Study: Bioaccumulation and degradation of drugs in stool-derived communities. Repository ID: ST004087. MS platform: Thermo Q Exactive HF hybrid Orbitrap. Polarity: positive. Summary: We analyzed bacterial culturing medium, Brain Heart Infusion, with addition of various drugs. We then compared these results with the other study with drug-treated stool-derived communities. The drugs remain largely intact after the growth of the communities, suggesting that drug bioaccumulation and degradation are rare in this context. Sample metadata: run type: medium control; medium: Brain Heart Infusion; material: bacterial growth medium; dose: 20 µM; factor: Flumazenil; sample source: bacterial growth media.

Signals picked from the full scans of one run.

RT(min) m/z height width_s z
2.46 326.705 7.6e5 2 -
2.46 391.209 6.1e5 2 -
2.46 375.213 5.3e5 2 -
2.46 229.093 4.8e5 2 -
2.46 300.203 4.7e5 2 -
2.46 84.266 4.6e5 2 -
2.46 72.601 4.5e5 2 -
2.46 244.130 3.7e5 3 -
2.46 167.082 3.7e5 3 -
2.46 185.092 3.5e5 2 -
2.46 163.353 3.2e5 2 -
2.47 72.488 2.8e6 2 -
2.47 330.203 2.5e6 3 1
2.47 472.277 2.5e6 2 1
2.47 270.156 2.1e6 3 -
2.47 86.060 2.0e6 2 -
2.47 449.240 1.8e6 2 -
2.47 274.176 1.8e6 2 -
2.47 357.213 1.5e6 3 -
2.47 72.490 1.5e6 2 -
2.47 698.408 1.3e6 3 1
2.47 429.271 1.3e6 6 -
2.47 155.082 1.3e6 3 -
2.47 103.087 1.2e6 2 -
2.47 163.098 1.2e6 2 -
2.47 84.081 1.2e6 7 -
2.47 470.298 1.2e6 4 1
2.47 289.140 1.1e6 3 -
2.47 365.192 9.9e5 3 -
2.47 217.118 8.7e5 2 -
2.47 302.208 8.5e5 2 -
2.47 163.102 8.2e5 2 -
2.47 263.171 8.0e5 2 -
2.47 198.124 7.4e5 2 -
2.47 350.173 6.8e5 2 -
2.47 359.229 6.7e5 3 -
2.47 90.092 6.1e5 14 -
2.47 229.118 5.8e5 2 -
2.47 525.305 5.1e5 2 -
2.47 382.245 5.1e5 3 -
